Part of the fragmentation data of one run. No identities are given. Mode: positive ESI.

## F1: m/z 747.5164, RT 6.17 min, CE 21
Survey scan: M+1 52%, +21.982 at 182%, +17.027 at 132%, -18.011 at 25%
	311.2578 100%
	339.2892 92%
	184.0733 66%
	449.7696 10%
	234.8093 9%
	360.2126 9%

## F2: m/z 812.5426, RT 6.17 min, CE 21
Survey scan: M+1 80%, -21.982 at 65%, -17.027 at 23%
	812.5366 100%
	184.0733 67%
	207.9983 55%
	313.2742 24%
	385.2740 23%
	627.5325 19%
	605.5490 13%
	584.3720 9%
	219.0945 9%
	392.3343 8%
	598.1884 8%
	224.9863 8%
	622.3181 8%
	142.1092 8%
	96.0281 8%
	212.0603 7%
	100.1191 7%

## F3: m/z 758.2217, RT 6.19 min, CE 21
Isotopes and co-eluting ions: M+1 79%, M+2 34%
	184.0732 100%
	299.0612 73%
	355.0698 51%
	359.0282 30%
	504.1086 26%
	281.0518 25%
	416.0378 24%
	429.0889 21%
	356.0710 21%
	360.0288 20%
	225.0434 20%
	300.0626 20%
	503.1064 18%
	415.0369 16%
	221.0844 16%
	149.0446 15%
	430.0914 14%
	109.0785 13%

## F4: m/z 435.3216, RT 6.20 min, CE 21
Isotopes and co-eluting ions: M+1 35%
	435.3249 100%
	379.1930 67%
	50.6398 44%
	64.7219 41%
	364.6009 39%
	323.5775 36%
	370.7327 33%

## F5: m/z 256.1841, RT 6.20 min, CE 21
	256.1841 100%
	194.0092 7%
	88.0757 1%

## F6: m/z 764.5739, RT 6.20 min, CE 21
	102.1277 100%
	764.5796 50%
	184.0736 13%
	311.2585 5%
	503.7060 5%
	263.3196 5%
	331.7074 5%
	188.8534 5%
	450.0778 4%
	539.5073 4%
	268.0982 4%
	524.1578 4%
	102.0972 4%

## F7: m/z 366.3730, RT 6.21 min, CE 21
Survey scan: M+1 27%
	366.3728 100%
	284.2947 9%

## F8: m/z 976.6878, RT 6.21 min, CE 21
	976.6865 100%
	840.4852 11%
	650.1543 8%
	841.4966 8%
	112.8748 7%
	346.3665 7%
	919.3560 7%
	130.9509 7%
	381.8975 7%
	159.9100 7%
	232.0369 7%
	174.1566 6%
	116.0159 6%

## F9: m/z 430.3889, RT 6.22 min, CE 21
	158.9640 100%
	203.0850 40%
	60.0808 29%
	430.3891 16%
	64.9774 13%
	311.2938 12%
	360.0282 10%
	98.9842 10%
	319.1658 8%
	95.1028 8%
	91.0572 8%
	158.1342 8%
	150.1746 8%
	368.3047 7%
	58.9773 7%
	132.9737 7%

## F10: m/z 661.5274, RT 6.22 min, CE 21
	184.0733 100%
	661.5287 58%
	644.5856 4%
	516.9923 4%
	338.2307 4%
	244.1207 4%
	582.0608 4%
	129.1698 4%

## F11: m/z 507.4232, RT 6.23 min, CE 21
	88.1121 100%
	102.1279 60%
	443.2991 50%
	353.8322 50%
	54.9209 49%
	318.3146 45%
	65.0265 45%
	418.6838 44%
	77.0926 44%
	293.3555 44%
	412.1259 44%
	348.9792 43%

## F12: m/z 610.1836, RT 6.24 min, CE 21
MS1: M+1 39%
	610.1842 100%
	355.0701 87%
	299.0602 16%
	384.7907 12%
	513.1110 11%
	195.2120 10%
	299.3408 10%
	270.8759 10%
	185.1476 10%
	343.9078 10%
	210.1621 9%

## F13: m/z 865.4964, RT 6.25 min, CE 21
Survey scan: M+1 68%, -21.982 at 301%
	865.4963 100%
	509.2025 3%
	527.2144 2%
	463.2195 2%
	481.2297 1%
	176.9923 1%

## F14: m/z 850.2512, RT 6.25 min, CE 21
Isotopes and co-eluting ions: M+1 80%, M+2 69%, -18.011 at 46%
	355.0702 100%
	850.2521 95%
	371.1007 42%
	429.0888 23%
	815.2158 23%
	445.1198 17%
	223.0636 17%
	299.0622 16%
	359.0298 16%
	184.0738 12%
	285.0104 11%
	341.0182 11%
	281.0514 11%
	297.0829 9%
	202.0887 9%
	266.9995 7%
	411.3286 6%
	414.6576 6%

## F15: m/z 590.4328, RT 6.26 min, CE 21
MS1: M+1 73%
	102.1277 100%
	590.4316 29%
	571.3701 7%
	301.9750 5%

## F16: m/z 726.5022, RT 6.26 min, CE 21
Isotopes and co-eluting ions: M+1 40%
	102.1277 100%
	726.5013 49%
	184.0733 18%

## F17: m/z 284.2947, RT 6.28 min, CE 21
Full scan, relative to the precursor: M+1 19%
	284.2945 100%
	284.0564 1%

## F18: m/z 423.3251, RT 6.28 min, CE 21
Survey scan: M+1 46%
	423.3257 100%
	293.0169 2%
	137.0424 2%
	199.1402 2%
	90.0855 2%
	308.6924 2%
	64.9772 2%
	53.9467 2%

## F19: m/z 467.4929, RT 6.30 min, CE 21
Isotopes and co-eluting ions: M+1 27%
	102.1277 100%
	159.8577 74%
	366.3747 73%
	68.8868 71%
	146.0735 69%
	50.0053 67%
	74.0964 65%
	464.3741 62%

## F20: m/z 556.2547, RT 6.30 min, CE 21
	556.2542 100%
	149.0233 53%
	278.1030 42%
	69.0699 18%
	167.9936 18%
	551.5234 9%
	278.7329 9%
	131.9444 9%
	127.8768 8%
	208.9152 8%
	371.2263 8%
	292.3511 8%
	495.8288 8%
	116.9402 8%
	415.1412 8%
	64.0874 7%

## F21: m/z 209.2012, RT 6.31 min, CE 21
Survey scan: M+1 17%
	209.2011 100%
	149.0233 7%
	167.0338 1%

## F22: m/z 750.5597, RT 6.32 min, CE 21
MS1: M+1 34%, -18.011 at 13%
	750.5636 100%
	184.0732 89%
	88.1120 39%
	496.3401 5%

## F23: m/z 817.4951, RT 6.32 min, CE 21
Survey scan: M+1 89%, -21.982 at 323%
	817.4958 100%
	461.2028 3%
	463.2179 3%
	632.5666 2%
	184.0733 2%
	353.4069 1%

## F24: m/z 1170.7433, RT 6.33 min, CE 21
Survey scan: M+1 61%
	1170.7444 100%
	293.1750 47%
	237.1120 46%
	1153.7129 14%
	985.5317 12%
	875.5298 9%
	819.4690 8%
	929.4699 6%
	787.4761 6%
	209.1182 4%
	763.4029 4%
	1041.5863 4%
	265.1804 4%
	843.5403 4%
	1097.6559 4%
	219.1748 4%
	765.8920 3%
	157.8459 3%

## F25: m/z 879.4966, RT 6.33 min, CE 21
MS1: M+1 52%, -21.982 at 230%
	879.4963 100%
	286.9901 33%
	305.0003 1%

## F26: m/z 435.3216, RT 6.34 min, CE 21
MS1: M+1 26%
	435.3248 100%
	53.0729 27%
	425.6731 27%
	382.4087 24%
	129.8869 23%

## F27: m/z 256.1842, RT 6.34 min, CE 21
	256.1841 100%
	194.0093 7%
	88.0757 1%

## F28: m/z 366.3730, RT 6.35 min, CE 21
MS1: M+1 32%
	366.3728 100%
	284.2946 9%

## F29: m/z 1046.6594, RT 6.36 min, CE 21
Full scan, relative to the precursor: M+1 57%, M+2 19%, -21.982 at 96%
	1046.6593 100%
	884.6066 3%

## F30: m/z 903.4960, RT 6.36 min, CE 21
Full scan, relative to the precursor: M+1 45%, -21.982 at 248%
	903.4964 100%
	286.9902 32%
	305.0009 1%
	647.2552 1%

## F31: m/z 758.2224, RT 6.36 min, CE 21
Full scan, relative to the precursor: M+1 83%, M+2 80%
	758.2217 100%
	299.0620 27%
	184.0732 21%
	281.0515 17%
	359.0286 16%
	415.0361 14%
	429.0887 11%
	503.1062 10%
	355.0707 9%
	149.0449 9%
	573.4855 8%
	341.0186 7%
	221.0836 6%
	239.0947 6%
	207.9982 6%
	225.0430 4%
	625.8430 3%
	710.2141 3%

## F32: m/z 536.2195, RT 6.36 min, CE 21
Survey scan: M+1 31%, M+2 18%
	237.0792 100%
	536.2175 34%
	459.1355 31%
	311.0974 6%
	104.1069 4%
	102.1277 4%
	359.0286 3%

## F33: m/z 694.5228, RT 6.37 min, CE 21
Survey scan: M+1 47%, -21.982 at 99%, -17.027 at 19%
	694.5223 100%
	184.0733 1%

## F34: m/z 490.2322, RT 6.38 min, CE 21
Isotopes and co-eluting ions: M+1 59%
	100.1121 100%
	355.0699 82%
	371.1009 52%
	490.2312 46%
	434.2540 32%
	378.1928 29%
	191.0920 26%
	223.0634 23%
	209.1024 20%
	377.1884 15%
	247.0212 14%
	473.2043 14%
	248.8773 13%

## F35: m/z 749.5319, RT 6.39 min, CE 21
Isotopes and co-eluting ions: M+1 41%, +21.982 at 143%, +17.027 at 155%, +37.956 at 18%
	313.2734 100%
	339.2892 91%
	184.0731 46%
	88.1120 10%
	577.5180 8%
	185.0772 5%
	83.0857 5%
	341.2975 5%
	309.0203 4%
	272.1513 4%
	226.0873 4%
	666.6762 4%
	196.2293 4%
	198.9860 4%
	165.9085 4%
	745.4852 4%
	353.9464 4%
	533.0665 4%

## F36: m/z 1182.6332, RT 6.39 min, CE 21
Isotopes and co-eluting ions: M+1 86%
	1046.6602 100%
	1182.6295 23%
	1047.6594 11%

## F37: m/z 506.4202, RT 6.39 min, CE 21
	88.1122 100%
	74.0965 89%
	116.1070 57%
	91.0721 33%
	102.1278 33%
	359.1591 31%
	362.0914 30%
	307.1534 29%
	338.3649 29%
	347.3819 29%
	476.7967 29%
	320.9085 28%
	403.0655 27%
	70.0218 27%

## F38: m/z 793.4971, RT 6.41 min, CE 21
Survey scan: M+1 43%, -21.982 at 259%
	793.4953 100%
	481.2277 2%
	184.0732 2%
	463.2187 1%
	437.2010 1%
	108.0425 1%
	382.8213 1%
	120.1234 1%
	104.9317 1%
	324.9135 1%
	119.9978 1%

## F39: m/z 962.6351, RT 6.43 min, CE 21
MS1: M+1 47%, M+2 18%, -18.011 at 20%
	962.6347 100%
	443.1696 51%
	609.2323 42%
	591.2222 15%
	555.2951 13%
	499.2326 9%
	219.1743 9%
	563.2271 8%
	665.2948 5%
	611.3562 4%
	102.1277 3%
	610.2356 3%
	619.2899 3%
	667.4203 3%
	703.3465 2%
	259.1688 2%
	675.3524 2%
	295.1170 2%

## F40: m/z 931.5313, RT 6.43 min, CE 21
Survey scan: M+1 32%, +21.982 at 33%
	931.5229 100%
	283.0189 20%
	286.9903 17%
	671.5009 10%
	287.9934 4%
	649.5187 3%
	288.9958 2%
	305.0009 1%
	643.6136 1%
	98.0716 1%
	352.1060 1%
	470.2210 1%
	112.0832 1%
	401.1652 1%
	317.2236 1%
	244.1499 1%
	269.7896 1%
	97.0944 1%

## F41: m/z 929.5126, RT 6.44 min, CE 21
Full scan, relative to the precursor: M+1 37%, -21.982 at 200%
	929.5117 100%
	286.9901 34%
	793.4929 2%
	305.0009 1%

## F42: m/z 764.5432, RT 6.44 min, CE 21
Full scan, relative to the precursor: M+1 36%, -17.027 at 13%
	102.1277 100%
	575.5017 21%
	184.0734 11%
	575.4530 5%
	576.5067 4%
	202.9310 4%
	345.3809 4%
	155.8353 3%
	295.2198 3%
	464.9829 3%
	162.1271 3%
	310.1719 3%

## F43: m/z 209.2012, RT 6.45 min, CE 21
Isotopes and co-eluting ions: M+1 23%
	209.2010 100%
	149.0233 6%
	167.0338 1%
	127.1228 1%

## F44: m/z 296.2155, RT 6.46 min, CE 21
	296.2153 100%
	207.1855 42%
	125.1072 23%
	203.0851 5%

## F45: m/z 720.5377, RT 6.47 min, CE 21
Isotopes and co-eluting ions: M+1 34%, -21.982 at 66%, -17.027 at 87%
	720.5378 100%
	184.0734 4%

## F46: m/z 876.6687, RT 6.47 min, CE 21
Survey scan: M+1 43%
	102.1277 100%
	876.6691 99%
	339.2894 42%
	819.5142 14%

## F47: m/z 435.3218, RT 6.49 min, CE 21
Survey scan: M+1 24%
	435.3251 100%
	52.0641 42%
	109.8727 41%
	246.2444 40%
	344.1606 40%
	104.8900 40%
	59.9769 38%

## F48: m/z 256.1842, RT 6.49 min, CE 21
	256.1841 100%
	194.0094 7%

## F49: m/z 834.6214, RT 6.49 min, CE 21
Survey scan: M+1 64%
	339.2893 100%
	834.6219 98%
	283.0193 21%
	355.0704 9%
	184.0733 8%
	552.5070 7%
	698.5266 6%
	639.4539 5%
	747.4947 5%
	202.0888 4%
	356.0700 4%
	515.4620 4%
	281.0518 4%
	299.0625 3%

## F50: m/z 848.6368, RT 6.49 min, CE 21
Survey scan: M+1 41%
	848.6385 100%
	339.2894 91%
	589.5170 14%
	102.1276 11%
	184.0740 7%
	712.4861 6%
	510.2651 6%
	298.9945 5%
	461.1099 5%
	587.0746 5%
	741.6113 4%
	196.8483 4%
	133.8359 4%

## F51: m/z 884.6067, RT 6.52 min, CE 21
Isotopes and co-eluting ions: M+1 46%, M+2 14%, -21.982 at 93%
	884.6063 100%
	283.0187 1%

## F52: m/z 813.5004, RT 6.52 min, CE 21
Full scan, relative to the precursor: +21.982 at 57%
	813.4987 100%
	475.2178 28%
	184.0731 22%
	457.2029 9%
	136.9408 4%
	625.5194 4%
	666.1264 3%

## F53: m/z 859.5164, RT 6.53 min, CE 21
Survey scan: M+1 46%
	859.5249 100%
	723.5403 68%
	664.4670 55%
	540.4747 34%
	283.0190 33%
	577.5200 7%
	724.5455 3%
	599.5049 3%
	751.0098 3%
	184.0735 3%
	351.9960 2%

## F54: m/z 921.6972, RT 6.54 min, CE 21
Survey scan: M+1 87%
	264.2690 100%
	862.6232 98%
	520.5080 92%
	203.0851 71%
	844.6137 52%
	302.9642 32%
	700.4886 25%
	502.4967 24%
	283.0197 16%
	602.5231 16%
	836.4899 12%
	186.7831 12%
	863.6186 11%
	284.0030 11%
	448.6873 11%
	495.5847 11%
	318.3719 11%
	243.1737 11%

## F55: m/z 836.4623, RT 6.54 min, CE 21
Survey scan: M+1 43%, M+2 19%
	836.4640 100%
	700.4880 66%
	641.4148 27%
	146.9818 17%
	517.4228 17%
	184.0728 8%
	495.4375 6%
	339.2868 4%
	651.5250 3%
	686.3218 3%
	701.4893 3%
	684.2891 2%
	130.1111 2%
	130.9862 2%
	641.3593 2%
	465.7683 2%
	253.1104 2%
	340.2911 2%

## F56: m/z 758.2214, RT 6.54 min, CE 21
	758.2209 100%
	339.2892 60%
	299.0619 24%
	355.0700 16%
	340.2929 14%
	203.0855 13%
	184.0737 13%
	281.0517 13%
	359.0288 12%
	415.0364 12%
	207.9979 11%
	503.1075 11%
	739.5278 9%
	700.4878 9%
	429.0880 8%
	149.0446 8%
	221.0842 7%
	239.0947 7%

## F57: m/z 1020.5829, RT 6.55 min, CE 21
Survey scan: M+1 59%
	884.6068 100%
	1020.5785 26%
	885.6098 9%

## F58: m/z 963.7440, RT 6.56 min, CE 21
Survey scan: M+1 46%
	520.5103 100%
	862.6258 77%
	264.2682 64%
	844.6130 48%
	102.1278 40%
	963.7449 27%
	502.4977 17%
	827.4686 16%
	820.5175 13%
	125.1120 12%
	905.5110 12%
	528.4144 11%
	589.2585 10%
	157.9305 10%
	179.1073 9%

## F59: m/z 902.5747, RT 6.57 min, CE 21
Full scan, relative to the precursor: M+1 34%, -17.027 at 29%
	902.5843 100%
	625.5195 51%
	102.1278 32%
	339.2899 9%
	631.9612 6%
	479.2795 5%
	149.9244 5%

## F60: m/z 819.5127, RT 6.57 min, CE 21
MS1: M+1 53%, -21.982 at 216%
	819.5115 100%
	463.2191 22%
	195.0031 2%
	429.2395 1%
	481.2292 1%
	184.0731 1%
	339.2894 1%
	198.1987 1%
	634.5771 1%
	496.0933 1%
	780.8183 1%
	136.1607 1%

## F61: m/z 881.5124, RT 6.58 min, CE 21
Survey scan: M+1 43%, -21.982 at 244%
	881.5125 100%
	286.9903 30%
	305.0009 1%
	719.4576 1%

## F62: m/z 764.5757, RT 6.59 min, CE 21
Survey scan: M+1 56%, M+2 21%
	102.1276 100%
	764.5807 92%
	184.0732 84%
	637.1340 3%
	88.8765 3%
	754.5426 3%
	213.1908 3%
	588.2128 3%

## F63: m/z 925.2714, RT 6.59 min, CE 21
	577.5180 100%
	925.2726 48%
	578.5226 45%
	371.1011 28%
	356.0699 27%
	355.0704 22%
	298.9923 17%
	446.1223 16%
	412.0609 14%
	579.8898 14%
	685.9965 13%
	547.3091 13%
	281.7176 13%
	146.9820 12%
	561.9828 12%
	197.1623 12%
	372.1023 12%
	480.8645 12%

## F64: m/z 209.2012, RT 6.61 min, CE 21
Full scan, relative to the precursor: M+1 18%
	209.2011 100%
	149.0233 5%
	203.0852 1%
	167.0337 1%
	127.1228 1%

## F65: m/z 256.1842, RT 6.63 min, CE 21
	256.1843 100%
	194.0094 7%

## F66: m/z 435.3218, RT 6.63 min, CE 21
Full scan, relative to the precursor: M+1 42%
	435.3248 100%
	199.0739 44%
	346.7936 42%
	104.1035 41%
	144.8943 40%

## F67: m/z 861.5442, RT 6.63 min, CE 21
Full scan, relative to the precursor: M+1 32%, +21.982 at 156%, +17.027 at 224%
	726.5038 100%
	667.4301 42%
	543.4382 34%
	146.9817 19%
	521.4568 12%
	602.5236 11%
	601.5150 5%
	283.0183 5%
	727.5021 4%
	603.5313 4%
	339.2867 3%

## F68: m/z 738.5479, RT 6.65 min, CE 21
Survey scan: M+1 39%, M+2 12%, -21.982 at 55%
	738.5490 100%
	184.0732 2%
	597.4802 1%
	679.4280 1%

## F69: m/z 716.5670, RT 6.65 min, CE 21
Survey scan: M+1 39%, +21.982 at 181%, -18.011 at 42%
	184.0732 100%
	698.5566 14%
	264.2684 9%
	536.5035 7%
	518.4935 6%

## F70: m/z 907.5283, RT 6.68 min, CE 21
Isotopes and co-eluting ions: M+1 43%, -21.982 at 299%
	907.5276 100%
	286.9901 31%
	625.2709 1%
	463.2183 1%
	305.0000 1%

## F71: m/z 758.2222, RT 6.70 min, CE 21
	758.2211 100%
	184.0732 40%
	299.0616 22%
	359.0278 16%
	281.0507 15%
	207.9978 13%
	355.0700 12%
	429.0884 11%
	503.1060 11%
	149.0446 11%
	415.0373 10%
	339.2886 9%
	341.0165 7%
	221.0839 7%
	739.5309 6%
	239.0951 6%
	185.0765 5%
	225.0429 5%

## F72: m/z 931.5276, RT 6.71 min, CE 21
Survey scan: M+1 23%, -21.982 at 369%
	931.5280 100%
	286.9902 34%
	203.0853 2%
	654.5518 1%
	305.0005 1%

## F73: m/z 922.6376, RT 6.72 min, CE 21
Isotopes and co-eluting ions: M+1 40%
	603.5337 100%
	922.6396 92%
	302.9647 19%
	604.5344 7%
	484.3532 5%
	96.8755 4%
	297.7398 4%
	133.8544 4%
	259.2977 3%
	347.1650 3%
	325.3155 3%

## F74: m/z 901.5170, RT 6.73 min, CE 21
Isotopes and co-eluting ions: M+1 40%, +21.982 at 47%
	901.5176 100%
	298.9936 16%
	203.0854 9%
	603.5348 6%
	339.2890 3%
	475.2129 2%
	233.2037 2%
	213.8735 2%
	102.1275 2%
	406.2903 2%
	213.0066 2%
	649.2408 2%
	282.7684 2%
	330.8054 2%
	222.2688 2%
	137.9406 2%
	292.9003 2%
	102.0353 2%

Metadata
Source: Homo sapiens; human cytomegalovirus
Instrument: Thermo Orbitrap Exploris 240
Study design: Human foreskin fibroblasts infected with HCMV were treated with the viral DNA synthesis inhibitor phosphonoacetic acid or water vehicle. The study tests whether late viral gene expression is required for the increase in phosphatidylcholine lipids seen in infection.
Material: cultured primary fibroblast cells
Strain: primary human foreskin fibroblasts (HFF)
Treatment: HCMV infection with vehicle (water)
Time: 72 hours post infection
Method: positive mode, reversed phase C18
Project: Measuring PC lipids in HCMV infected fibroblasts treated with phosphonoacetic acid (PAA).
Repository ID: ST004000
